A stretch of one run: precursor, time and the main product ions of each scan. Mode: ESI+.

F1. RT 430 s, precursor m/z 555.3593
large (above 20% of base peak)	555.3613
medium (5-20%)	156.0639, 226.9483, 404.8100, 502.3286, 503.3254, 539.6592, 553.3386

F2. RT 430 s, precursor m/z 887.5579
large (above 20% of base peak)	341.3034, 627.5347, 628.5461
medium (5-20%)	269.2276, 270.2286, 283.0213, 600.2452, 629.5524, 780.5560, 885.5496

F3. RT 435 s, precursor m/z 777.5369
large (above 20% of base peak)	184.0756, 597.4918, 721.4725, 722.4865, 777.5320
medium (5-20%)	599.5124, 651.4266, 723.4896, 774.5424, 775.0017

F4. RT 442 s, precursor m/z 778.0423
large (above 20% of base peak)	184.0754, 597.4885, 721.4764, 722.4895
medium (5-20%)	146.9841, 191.1293, 723.4976, 775.5590, 776.5084, 778.0433

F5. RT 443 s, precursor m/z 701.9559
large (above 20% of base peak)	184.0748
medium (5-20%)	369.1918, 478.3319, 701.9542
small (below 5%)	226.9464, 699.4536

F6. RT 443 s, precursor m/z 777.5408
large (above 20% of base peak)	184.0749, 721.4763, 722.4847
medium (5-20%)	146.9841, 502.3211, 597.4794, 598.4873, 774.5724, 775.5977, 777.5406

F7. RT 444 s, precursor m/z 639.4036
large (above 20% of base peak)	639.4086
small (below 5%)	101.0966, 157.0174, 184.0716, 354.8761, 403.4648, 478.3311

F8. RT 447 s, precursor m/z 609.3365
large (above 20% of base peak)	607.3255, 609.3377
medium (5-20%)	606.3959, 606.8869
small (below 5%)	133.0871, 319.1946, 323.2226, 478.3229, 479.3348

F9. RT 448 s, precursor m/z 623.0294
large (above 20% of base peak)	477.9901, 540.0067, 558.0145, 623.0313
medium (5-20%)	184.0751, 393.9707, 415.9787, 455.9897, 475.9930, 541.0078

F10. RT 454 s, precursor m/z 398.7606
large (above 20% of base peak)	86.0973, 319.1951, 320.1966, 337.2049
medium (5-20%)	124.9999, 163.0168, 295.1913, 321.2125, 338.2088, 339.2191

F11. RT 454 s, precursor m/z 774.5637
large (above 20% of base peak)	184.0740, 597.4827
medium (5-20%)	146.9825, 185.0789, 478.3263, 502.3326, 503.3336, 575.5014, 721.4713, 774.5695

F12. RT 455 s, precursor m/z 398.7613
large (above 20% of base peak)	86.0980, 319.1959, 337.2054
medium (5-20%)	125.0011, 163.0164, 295.1955, 320.1963, 321.2124, 338.2050, 339.2232

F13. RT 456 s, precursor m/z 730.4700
large (above 20% of base peak)	184.0726
medium (5-20%)	185.0759, 730.4695
small (below 5%)	377.2666, 570.7062, 727.3719, 727.5786

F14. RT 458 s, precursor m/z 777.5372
large (above 20% of base peak)	184.0749, 721.4807
medium (5-20%)	146.9822, 478.3320, 575.5185, 597.4843, 721.5405, 722.4811, 723.4872, 774.5454

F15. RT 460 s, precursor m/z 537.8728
large (above 20% of base peak)	319.1949, 337.2036, 478.3303, 479.3281
medium (5-20%)	320.2009, 321.2095, 339.2176, 398.7632, 502.3325, 506.3605

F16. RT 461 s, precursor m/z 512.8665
large (above 20% of base peak)	319.1938, 337.2070, 478.3311, 479.3322
medium (5-20%)	320.1986, 321.2081, 338.2099, 339.2203, 480.3387, 504.3495

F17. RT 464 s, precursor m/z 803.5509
large (above 20% of base peak)	184.0755
medium (5-20%)	193.1348, 478.3467, 748.5367, 780.5458, 781.5623, 799.6078, 800.5160, 800.6004, 801.5277

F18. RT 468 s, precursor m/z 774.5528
large (above 20% of base peak)	184.0736
medium (5-20%)	146.9831, 185.0756, 478.3318, 502.3262, 597.4817, 721.4766
small (below 5%)	86.0964, 575.5101, 774.5515

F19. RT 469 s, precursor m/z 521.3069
large (above 20% of base peak)	521.3094
medium (5-20%)	184.0754, 319.1941, 337.2051, 519.2672
small (below 5%)	125.0019, 321.2026, 343.1917, 453.2294, 519.3284

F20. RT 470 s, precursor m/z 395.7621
large (above 20% of base peak)	319.1942, 337.2050, 339.2227
medium (5-20%)	86.0956, 163.0171, 295.1927, 320.2043, 321.2054, 338.2073, 355.2130

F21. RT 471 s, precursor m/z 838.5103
large (above 20% of base peak)	184.0742, 780.5540, 834.5980
medium (5-20%)	146.9831, 575.5029, 781.5598, 782.5656, 783.5682, 835.6282, 836.5991

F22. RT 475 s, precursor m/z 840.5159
large (above 20% of base peak)	146.9829, 184.0736, 577.5317, 721.4680, 723.4826, 780.5568, 781.5493, 782.5665, 783.5646, 840.5179

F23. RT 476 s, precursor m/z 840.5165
large (above 20% of base peak)	184.0739, 721.4783, 780.5552, 781.5523, 782.5679, 783.5720, 840.5240
medium (5-20%)	577.5182, 722.4714, 723.4915

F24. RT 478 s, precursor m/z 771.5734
large (above 20% of base peak)	184.0745
medium (5-20%)	185.0773, 385.2723, 627.5298, 758.5752, 759.5718, 760.5889, 761.5818, 768.5926, 769.5980

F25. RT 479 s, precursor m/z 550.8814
large (above 20% of base peak)	319.1956, 337.2060, 339.2216, 478.3293
medium (5-20%)	321.2118, 398.7610, 399.2938, 479.3372, 480.3282, 504.3405

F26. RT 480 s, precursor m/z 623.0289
large (above 20% of base peak)	540.0065, 623.0318
medium (5-20%)	393.9740, 413.9772, 415.9761, 475.9960, 477.9895, 558.0142
small (below 5%)	331.9558, 455.9890

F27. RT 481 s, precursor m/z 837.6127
large (above 20% of base peak)	184.0734, 780.5504, 834.5986
medium (5-20%)	575.5108, 577.5159, 651.5466, 775.5177, 781.5555, 782.5575, 835.5985

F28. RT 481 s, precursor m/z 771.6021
large (above 20% of base peak)	184.0743, 768.5759
medium (5-20%)	185.0767, 385.2757, 627.5413, 758.5611, 759.5680, 760.5829, 769.5929, 771.6125

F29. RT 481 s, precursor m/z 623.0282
large (above 20% of base peak)	477.9904, 540.0062, 558.0135, 623.0300
medium (5-20%)	393.9713, 413.9782, 415.9774, 455.9912, 475.9982, 541.0114

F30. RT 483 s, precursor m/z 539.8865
large (above 20% of base peak)	319.1952, 337.2050, 339.2198, 478.3302, 479.3329
medium (5-20%)	321.2136, 340.2219, 398.7630, 537.3215
small (below 5%)	357.2315

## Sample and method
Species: Homo sapiens
Instrument: maXis
Preparation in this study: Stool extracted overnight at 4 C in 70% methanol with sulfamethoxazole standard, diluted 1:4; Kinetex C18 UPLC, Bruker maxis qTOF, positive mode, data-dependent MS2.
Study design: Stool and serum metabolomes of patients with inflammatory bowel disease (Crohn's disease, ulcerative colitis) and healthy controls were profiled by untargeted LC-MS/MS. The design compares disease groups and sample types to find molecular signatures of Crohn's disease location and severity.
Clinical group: inflammatory bowel disease
Material: blood serum
Dataset: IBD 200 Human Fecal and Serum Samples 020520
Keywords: human, fecal, IBD
MassIVE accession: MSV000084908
